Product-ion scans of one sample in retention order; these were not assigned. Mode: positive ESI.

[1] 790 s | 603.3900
<m_z>585.451 327.258 390.218 586.511 461.238 546.465 271.158 584.473 165.160 210.156 525.141 545.463 255.138 307.115 326.198 532.372 269.148 332.235</m_z>
<int>1.00 0.56 0.49 0.44 0.40 0.38 0.32 0.28 0.27 0.27 0.25 0.25 0.24 0.24 0.24 0.24 0.23 0.23</int>

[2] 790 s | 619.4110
<m_z>123.951 335.226 135.121 601.410 522.424 583.454 121.106 517.398 588.306 251.190 535.378 573.494 319.145 506.375 288.122 462.356 588.476</m_z>
<int>1.00 0.90 0.55 0.55 0.43 0.40 0.35 0.35 0.35 0.33 0.33 0.33 0.32 0.32 0.30 0.30 0.30</int>

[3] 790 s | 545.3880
<m_z>545.388 457.464 281.874 288.130 388.191 454.285 253.044 528.447 515.316 341.270 501.423 511.408 123.119 183.038 203.106 256.896 457.433 527.488 385.152 475.012 341.001 527.457</m_z>
<int>1.00 0.45 0.27 0.27 0.17 0.17 0.16 0.16 0.16 0.15 0.13 0.13 0.13 0.13 0.11 0.11 0.11 0.11 0.11 0.11 0.10 0.10</int>

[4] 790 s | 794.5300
<m_z>794.534 540.247 465.411 444.342 346.188 778.970 277.167 777.622 778.063 159.142 327.163 376.116 693.390 767.465 659.491 754.911</m_z>
<int>1.00 0.03 0.03 0.03 0.02 0.02 0.02 0.02 0.02 0.02 0.02 0.02 0.02 0.02 0.02 0.02</int>

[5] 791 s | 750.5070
<m_z>750.504 418.165 706.881 675.823 108.061 383.158 684.115 607.397 514.176 743.498 157.131 555.253 623.812 629.517 667.205 677.470 498.308 707.221 354.194 370.139 721.507</m_z>
<int>1.00 0.07 0.05 0.04 0.04 0.04 0.04 0.04 0.03 0.03 0.03 0.03 0.03 0.03 0.03 0.03 0.03 0.03 0.02 0.02 0.02</int>

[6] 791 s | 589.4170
<m_z>199.044 313.273 275.152 113.101 459.084 479.277 445.285 530.460 421.227 284.905 545.117 117.090 310.264 107.048 195.134 395.369 534.383</m_z>
<int>1.00 0.67 0.64 0.57 0.57 0.57 0.55 0.55 0.52 0.50 0.48 0.45 0.45 0.43 0.43 0.43 0.43</int>

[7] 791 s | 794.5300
<m_z>794.535 104.109 457.088 437.011 282.107 712.970 133.084 413.310 351.139 390.982 560.161 608.878 615.753 574.274 646.974 706.551 731.446 439.084 616.165</m_z>
<int>1.00 0.03 0.02 0.02 0.02 0.02 0.02 0.02 0.02 0.02 0.02 0.02 0.02 0.02 0.02 0.02 0.02 0.02 0.02</int>

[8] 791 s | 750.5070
<m_z>750.512 269.265 407.147 536.922 363.181 659.251 592.405 606.276 570.373 686.641 715.480 736.678 579.328 659.440 160.078 266.107 479.358 625.986 190.999 309.958 582.328 735.342</m_z>
<int>1.00 0.07 0.05 0.05 0.04 0.04 0.03 0.03 0.03 0.03 0.03 0.03 0.03 0.03 0.03 0.03 0.02 0.02 0.02 0.02 0.02 0.02</int>

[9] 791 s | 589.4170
<m_z>589.409 133.090 479.269 137.108 511.447 290.106 241.013 97.060 337.140 409.268 428.145 313.224 348.074 280.996 291.282</m_z>
<int>1.00 0.22 0.17 0.16 0.14 0.13 0.12 0.12 0.11 0.10 0.10 0.10 0.09 0.09 0.09</int>

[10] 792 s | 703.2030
<m_z>356.071 372.100 355.070 371.100 223.065 298.097 430.103 445.125 357.067 431.088 373.107 430.081 297.084 342.012 355.084 356.090 283.055 429.082 343.024 282.053 224.060 429.101</m_z>
<int>1.00 0.66 0.62 0.62 0.45 0.35 0.34 0.33 0.32 0.31 0.30 0.28 0.25 0.25 0.23 0.22 0.20 0.19 0.17 0.16 0.15 0.15</int>

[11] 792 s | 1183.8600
<m_z>779.411 1138.272 1030.668 641.447 1178.901 673.925 813.218 442.479 985.357 1168.431</m_z>
<int>1.00 0.84 0.75 0.55 0.48 0.45 0.45 0.43 0.41 0.41</int>

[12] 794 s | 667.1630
<m_z>341.022 147.073 221.087 430.086 342.036 618.434 429.104 449.287 342.021 355.083 429.078 221.096 343.014 334.667 233.176 155.965 313.207 207.032 182.102 516.436 625.448 190.995</m_z>
<int>1.00 0.24 0.22 0.20 0.19 0.16 0.15 0.13 0.13 0.12 0.11 0.10 0.08 0.08 0.07 0.07 0.07 0.07 0.06 0.06 0.06 0.06</int>

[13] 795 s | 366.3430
<m_z>284.296 285.296</m_z>
<int>1.00 0.12</int>

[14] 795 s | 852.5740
<m_z>852.570 258.999 612.349 630.369 834.695 121.098 276.196 281.009 101.059 634.438 707.634 319.954 355.056 372.103 372.128 472.289 821.462</m_z>
<int>1.00 0.07 0.04 0.03 0.03 0.03 0.03 0.02 0.02 0.02 0.02 0.02 0.02 0.02 0.02 0.02 0.02</int>

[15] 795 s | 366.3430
<m_z>284.295 285.298 285.317</m_z>
<int>1.00 0.12 0.02</int>

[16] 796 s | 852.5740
<m_z>674.400 699.450 844.972 429.096 680.460 580.095 332.180 175.131 684.360 71.083 115.074 371.104 435.160 492.377 823.482 823.541 271.192 756.343 775.358 131.067 148.955 297.082</m_z>
<int>1.00 1.00 1.00 0.97 0.95 0.92 0.90 0.79 0.79 0.76 0.74 0.66 0.63 0.63 0.63 0.63 0.58 0.55 0.55 0.53 0.53 0.53</int>

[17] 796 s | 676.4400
<m_z>396.952 440.269 203.011 661.453 547.343 540.381 227.208 279.096 349.831 441.170 543.145 117.086 403.228 598.359 349.175 556.438 575.587 576.412 636.090</m_z>
<int>1.00 0.80 0.78 0.60 0.58 0.56 0.47 0.47 0.44 0.44 0.44 0.42 0.42 0.42 0.40 0.40 0.40 0.40 0.40</int>

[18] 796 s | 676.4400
<m_z>380.237 532.771 188.110 648.425 273.114 248.161 599.375 119.083 372.144 289.143 561.143 349.204 565.409 114.079 118.970 254.150</m_z>
<int>1.00 0.75 0.70 0.65 0.62 0.60 0.60 0.55 0.55 0.53 0.53 0.50 0.50 0.47 0.45 0.45</int>

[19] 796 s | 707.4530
<m_z>707.452 663.471 607.392 442.293 441.305 367.268 551.372 424.109 289.158 656.237 676.417 459.502 662.467 229.055 675.310 508.437 661.413 663.449 485.481 267.270 430.089 454.444</m_z>
<int>1.00 0.35 0.22 0.17 0.16 0.14 0.14 0.11 0.10 0.10 0.10 0.10 0.10 0.10 0.10 0.09 0.09 0.09 0.08 0.08 0.08 0.08</int>

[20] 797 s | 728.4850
<m_z>728.495 488.028 635.763</m_z>
<int>1.00 0.01 0.01</int>

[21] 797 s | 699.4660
<m_z>398.316 104.110 368.819 445.235 333.059 609.447 257.102 333.159 281.229 387.249 101.058 210.088 273.214 327.194 332.169 624.067 663.331 378.206 531.183 686.299 233.175 316.204</m_z>
<int>1.00 0.85 0.85 0.82 0.69 0.69 0.67 0.67 0.62 0.56 0.51 0.51 0.51 0.51 0.51 0.51 0.51 0.49 0.49 0.49 0.46 0.46</int>

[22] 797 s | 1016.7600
<m_z>1016.751 227.201 359.291 990.575 228.199 377.133 579.838 1010.988 1000.726</m_z>
<int>1.00 0.21 0.06 0.02 0.02 0.02 0.02 0.02 0.02</int>

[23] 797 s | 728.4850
<m_z>728.496 137.111 447.756</m_z>
<int>1.00 0.01 0.01</int>

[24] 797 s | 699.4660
<m_z>699.468 192.122 697.899 680.770 668.417 594.999 665.494 311.299 565.377 628.310 149.131 469.181 431.258</m_z>
<int>1.00 0.05 0.04 0.04 0.04 0.03 0.03 0.03 0.03 0.03 0.03 0.03 0.02</int>

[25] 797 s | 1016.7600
<m_z>1016.757 227.202 227.213 359.272 225.175 991.983 997.706 1013.960 238.893 998.818 319.144 775.375 553.897 271.227 160.073 228.193 812.067 271.242 535.371 536.381 571.266 809.368</m_z>
<int>1.00 0.12 0.08 0.03 0.02 0.02 0.02 0.02 0.02 0.02 0.02 0.02 0.01 0.01 0.01 0.01 0.01 0.01 0.01 0.01 0.01 0.01</int>

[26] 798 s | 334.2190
<m_z>97.109 238.161 303.067 139.109 85.066 106.075 206.093 235.126 273.110 277.087 109.068 121.056 165.128 263.202 281.218</m_z>
<int>1.00 0.34 0.26 0.24 0.22 0.22 0.21 0.21 0.21 0.21 0.20 0.19 0.19 0.19 0.19</int>

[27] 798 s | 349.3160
<m_z>97.105 93.069 95.084 83.091 69.077 95.090 331.338 208.128 111.118 123.125 291.097 260.139 291.056 237.126 94.071 157.035 167.991 235.127 91.057 149.140 163.148 245.077</m_z>
<int>1.00 0.96 0.90 0.85 0.74 0.74 0.58 0.53 0.51 0.49 0.43 0.38 0.36 0.30 0.28 0.28 0.28 0.28 0.27 0.27 0.27 0.27</int>

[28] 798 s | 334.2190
<m_z>277.187 119.090 165.132 203.102 291.113 81.072 223.141 149.028 264.165 245.090 319.226 172.112 253.193 122.100 319.160 119.086 121.096 202.934 227.182</m_z>
<int>1.00 0.76 0.55 0.43 0.43 0.40 0.40 0.39 0.37 0.34 0.34 0.31 0.31 0.30 0.30 0.29 0.28 0.28 0.27</int>

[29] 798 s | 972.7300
<m_z>972.722 227.204 958.562 359.272 233.189 228.198 315.253 893.751 805.093 970.872 228.205 117.085 784.452 955.711 206.051 444.051 505.669 336.333 271.220 889.510 891.936</m_z>
<int>1.00 0.32 0.02 0.02 0.02 0.01 0.01 0.01 0.01 0.01 0.01 0.01 0.01 0.01 0.01 0.01 0.01 0.01 0.01 0.01 0.01</int>

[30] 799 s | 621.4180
<m_z>525.516 314.220 594.341 528.250 117.089 346.315 585.520 149.028 266.103 412.112 195.138 485.333 312.107 509.165 519.861 574.480 585.577 431.169 539.705 592.269 247.156 284.087</m_z>
<int>1.00 0.64 0.62 0.60 0.55 0.51 0.51 0.49 0.49 0.49 0.47 0.47 0.45 0.45 0.45 0.45 0.45 0.40 0.40 0.40 0.38 0.38</int>

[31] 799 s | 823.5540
<m_z>823.555 601.407 87.049 796.598 131.092 742.211 280.134 644.478 687.452 100.113 409.115 624.154 631.499 669.957</m_z>
<int>1.00 0.04 0.04 0.04 0.03 0.03 0.03 0.03 0.03 0.03 0.02 0.02 0.02 0.02</int>

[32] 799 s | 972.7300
<m_z>972.722 227.204 228.205 307.212 133.084 544.142 678.446 311.182 81.074 319.147 334.119 971.225 265.167 359.273 785.138 817.497 704.000 228.214 899.509 932.894 329.093 403.311</m_z>
<int>1.00 0.25 0.02 0.01 0.01 0.01 0.01 0.01 0.01 0.01 0.01 0.01 0.01 0.01 0.01 0.01 0.01 0.01 0.01 0.01 0.01 0.01</int>

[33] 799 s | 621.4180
<m_z>216.079 275.246 308.226 558.268 211.089 503.546 175.138 305.100 422.143 159.109 610.898 151.154 185.149 438.280 581.386 219.213 310.688 421.086 517.353 580.368</m_z>
<int>1.00 0.45 0.41 0.39 0.38 0.38 0.34 0.34 0.34 0.32 0.32 0.27 0.27 0.27 0.27 0.25 0.25 0.25 0.25 0.25</int>

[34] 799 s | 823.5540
<m_z>823.551 715.111 89.061 375.247 793.448 662.218 82.033 613.541</m_z>
<int>1.00 0.05 0.04 0.04 0.04 0.03 0.03 0.03</int>

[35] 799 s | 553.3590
<m_z>287.173 513.252 513.386 251.234 89.056 295.763 483.226 247.068 543.474 181.028 311.208 438.102</m_z>
<int>1.00 0.51 0.45 0.37 0.34 0.34 0.34 0.30 0.30 0.27 0.25 0.25</int>

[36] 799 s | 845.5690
<m_z>845.562 299.215 758.494 173.116 557.197 174.135 614.437 817.431 179.111 319.985 455.939 298.728 341.826 465.312 598.345 270.704 791.622 798.563 222.086 815.049 267.165 334.738</m_z>
<int>1.00 0.11 0.10 0.08 0.06 0.06 0.06 0.06 0.05 0.05 0.05 0.05 0.05 0.05 0.05 0.05 0.05 0.05 0.04 0.04 0.04 0.04</int>

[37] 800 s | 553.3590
<m_z>299.323 233.197 229.105 390.133 408.228 207.000 339.183 231.091 480.378 490.343 301.164 337.151 357.061 535.234 448.994 451.095</m_z>
<int>1.00 0.75 0.62 0.60 0.55 0.47 0.47 0.42 0.42 0.42 0.38 0.38 0.38 0.38 0.34 0.34</int>

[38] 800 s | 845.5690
<m_z>845.571 612.282 99.090 587.585 287.127 208.138 89.062 838.094 816.534 405.281 396.278 327.226 440.150 621.399 721.465 828.457 472.755 556.191 599.139 686.463 698.437 772.192</m_z>
<int>1.00 0.11 0.11 0.07 0.07 0.06 0.05 0.05 0.04 0.04 0.03 0.03 0.03 0.03 0.03 0.03 0.03 0.03 0.03 0.03 0.03 0.03</int>

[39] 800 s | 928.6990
<m_z>928.695 227.198 227.209 228.209 794.504 228.200 677.023 460.340 465.339 627.929 745.484 751.494 199.189 521.337 592.248 869.952 177.112 305.141 579.417 589.338 728.485 896.534</m_z>
<int>1.00 0.32 0.20 0.02 0.02 0.01 0.01 0.01 0.01 0.01 0.01 0.01 0.01 0.01 0.01 0.01 0.01 0.01 0.01 0.01 0.01 0.01</int>

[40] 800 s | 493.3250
<m_z>327.254 493.320 302.130 328.253 328.273 256.274 401.160 447.181 167.105 478.888 123.039 275.214 291.193 292.234 296.234 327.294 463.242 57.066 410.947 347.366</m_z>
<int>1.00 0.12 0.10 0.07 0.04 0.04 0.04 0.04 0.03 0.03 0.03 0.03 0.03 0.03 0.03 0.03 0.03 0.03 0.03 0.03</int>

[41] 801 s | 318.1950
<m_z>257.112 149.031 287.119 272.098 259.281 273.106 112.078 154.031 246.125 158.093 123.113 288.179 94.065 247.130 132.083 279.087 313.288 109.060 150.035 155.061 258.115</m_z>
<int>1.00 0.58 0.36 0.28 0.25 0.25 0.24 0.23 0.23 0.22 0.20 0.20 0.19 0.19 0.18 0.18 0.18 0.17 0.17 0.17 0.17</int>

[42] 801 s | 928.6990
<m_z>928.694 227.201 228.213 536.392 359.274 833.996</m_z>
<int>1.00 0.30 0.03 0.01 0.01 0.01</int>

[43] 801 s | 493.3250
<m_z>327.254 349.239 328.269 493.325 380.352 170.082 125.099 128.114 328.251 316.285 321.212 232.117 347.260 266.125 99.120 179.143 223.129 425.327 383.129 109.104 127.115 348.003</m_z>
<int>1.00 0.31 0.24 0.14 0.07 0.06 0.05 0.05 0.05 0.04 0.04 0.03 0.03 0.03 0.03 0.03 0.03 0.03 0.03 0.03 0.03 0.03</int>

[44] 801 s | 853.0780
<m_z>853.080 356.074 281.057 737.515 812.657 387.060 729.767 189.124 430.077 159.135 357.077 529.259 831.739 431.077 726.077 794.521 313.284 628.796 83.082 227.128 282.049 355.078</m_z>
<int>1.00 0.03 0.03 0.02 0.02 0.02 0.02 0.01 0.01 0.01 0.01 0.01 0.01 0.01 0.01 0.01 0.01 0.01 0.01 0.01 0.01 0.01</int>

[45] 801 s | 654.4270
<m_z>555.873 283.269 539.428 123.945 447.295 101.092 632.332 433.372 177.105 245.220 118.061 375.077 556.448</m_z>
<int>1.00 0.72 0.72 0.65 0.61 0.57 0.57 0.50 0.48 0.46 0.43 0.41 0.39</int>

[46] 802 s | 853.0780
<m_z>853.079 221.233 834.598 817.435 581.267 231.170 619.695 371.103 494.355 357.065 131.085 175.127 441.288 548.289 415.178 552.516 574.138 592.241 636.862 754.582 223.071 725.387</m_z>
<int>1.00 0.05 0.05 0.04 0.03 0.02 0.02 0.02 0.02 0.02 0.02 0.02 0.02 0.02 0.02 0.02 0.02 0.02 0.02 0.02 0.02 0.02</int>

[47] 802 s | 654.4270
<m_z>535.400 177.120 408.260 121.099 469.014 373.287 482.383 592.296 613.388 213.105 107.081 412.055 634.409 637.367 635.452 313.203 333.168 562.352 579.353</m_z>
<int>1.00 0.86 0.84 0.76 0.73 0.70 0.62 0.59 0.59 0.57 0.54 0.54 0.54 0.54 0.51 0.49 0.49 0.49 0.49</int>

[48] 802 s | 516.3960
<m_z>246.166 193.191 499.419 165.035 286.147 516.403 407.188 499.376 159.080 306.135 330.086 360.160 481.300 370.236 431.208 443.235</m_z>
<int>1.00 0.57 0.51 0.49 0.49 0.49 0.40 0.36 0.31 0.31 0.31 0.31 0.30 0.27 0.27 0.27</int>

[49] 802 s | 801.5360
<m_z>801.541 240.161 757.540 692.501 571.412 675.423 203.077 405.222 695.422 786.486 468.303 571.527 422.319 639.411 721.480 625.464 445.184 355.309 761.936 196.143 711.629 117.090</m_z>
<int>1.00 0.06 0.04 0.03 0.03 0.03 0.03 0.03 0.03 0.02 0.02 0.02 0.02 0.02 0.02 0.02 0.02 0.02 0.02 0.02 0.02 0.02</int>

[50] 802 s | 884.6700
<m_z>884.667 227.201 620.494 536.396 871.286</m_z>
<int>1.00 0.65 0.02 0.01 0.01</int>

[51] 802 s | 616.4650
<m_z>327.253 328.256 201.112 111.045 415.155 149.133 571.548 333.219 467.793 582.358 598.336 245.119 325.211 201.126 294.193 183.102 255.198 329.157 339.248 599.280 128.051 367.241</m_z>
<int>1.00 0.26 0.12 0.11 0.09 0.07 0.07 0.06 0.06 0.05 0.05 0.04 0.04 0.04 0.04 0.04 0.04 0.04 0.04 0.04 0.03 0.03</int>

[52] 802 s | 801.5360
<m_z>587.650 564.919 399.227 600.430 255.147 405.097 525.359 239.143 59.045 160.071 331.080 367.304 472.191 538.522 595.190 755.569 74.093 367.211 398.714 690.500 727.919 771.377</m_z>
<int>1.00 0.54 0.52 0.50 0.48 0.46 0.42 0.40 0.38 0.38 0.38 0.38 0.38 0.38 0.38 0.37 0.35 0.35 0.35 0.35 0.35 0.35</int>

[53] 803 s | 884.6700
<m_z>884.667 227.202 228.206 271.223 724.786</m_z>
<int>1.00 0.51 0.05 0.01 0.01</int>

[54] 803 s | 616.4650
<m_z>327.256 111.047 133.085 328.247 461.402 432.226 148.073 410.260 111.040 224.073 471.369 595.392 305.154 534.962 156.101 172.108 407.297 71.085 190.123 255.196 397.220 599.509</m_z>
<int>1.00 0.13 0.06 0.05 0.05 0.05 0.04 0.04 0.04 0.04 0.03 0.03 0.03 0.03 0.03 0.03 0.03 0.02 0.02 0.02 0.02 0.02</int>

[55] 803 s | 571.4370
<m_z>160.092 195.125 455.234 539.457 302.147 516.422 527.432 160.078 371.211 529.499 554.392 245.039 526.361 539.393 184.134 469.405 399.268 462.297 466.159 555.525</m_z>
<int>1.00 0.59 0.49 0.47 0.44 0.29 0.29 0.26 0.26 0.26 0.24 0.23 0.23 0.23 0.22 0.22 0.21 0.21 0.21 0.21</int>

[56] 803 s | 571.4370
<m_z>133.083 177.115 229.222 404.390 305.278 371.215 333.239 199.065 375.056 89.964 123.115 372.234 378.317 214.158 235.196 318.194 447.295 531.386 277.100 531.323</m_z>
<int>1.00 0.87 0.75 0.69 0.60 0.47 0.45 0.44 0.42 0.38 0.38 0.38 0.38 0.36 0.36 0.36 0.35 0.35 0.33 0.33</int>

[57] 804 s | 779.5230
<m_z>779.521 717.533 624.142 644.564 765.329 777.449 60.062 725.508 707.796 532.485 617.037 390.158 549.423 604.987 723.360 135.111 182.114 269.244 319.150 507.408 509.453 611.384</m_z>
<int>1.00 0.10 0.07 0.05 0.05 0.05 0.05 0.05 0.04 0.04 0.04 0.04 0.04 0.04 0.04 0.03 0.03 0.03 0.03 0.03 0.03 0.03</int>

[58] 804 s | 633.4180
<m_z>347.275 181.051 291.240 91.044 351.719 596.554 465.313 525.354 489.380 603.157 109.098 117.086 121.104 612.399 599.441 333.273 466.421 547.396</m_z>
<int>1.00 0.49 0.49 0.31 0.29 0.27 0.26 0.26 0.23 0.22 0.21 0.21 0.21 0.21 0.20 0.19 0.19 0.19</int>

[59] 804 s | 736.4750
<m_z>736.474 117.092 672.920 115.080 59.052 357.774 673.651 174.121 357.159 127.110 177.122 423.405 641.482 650.434 175.134 489.230 586.447 730.374 318.221 598.455 603.214 116.078</m_z>
<int>1.00 0.24 0.24 0.18 0.13 0.10 0.08 0.08 0.07 0.07 0.06 0.06 0.06 0.06 0.06 0.06 0.06 0.06 0.06 0.06 0.06 0.05</int>

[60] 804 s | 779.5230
<m_z>634.569 289.133 728.488 750.521 508.022 606.870 737.506 763.015 261.127 550.516 701.459 343.148 556.891 561.932 160.081 363.243 438.314 625.875 605.348 689.307</m_z>
<int>1.00 0.79 0.74 0.71 0.60 0.57 0.57 0.55 0.52 0.52 0.52 0.50 0.50 0.50 0.48 0.48 0.45 0.45 0.43 0.43</int>

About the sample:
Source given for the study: cover crops
Preparation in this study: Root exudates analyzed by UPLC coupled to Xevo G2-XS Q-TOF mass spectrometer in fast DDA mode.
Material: root exudate
Title: CoverCrop RootExudates LCMS/MS DDA
Keywords: cover crops
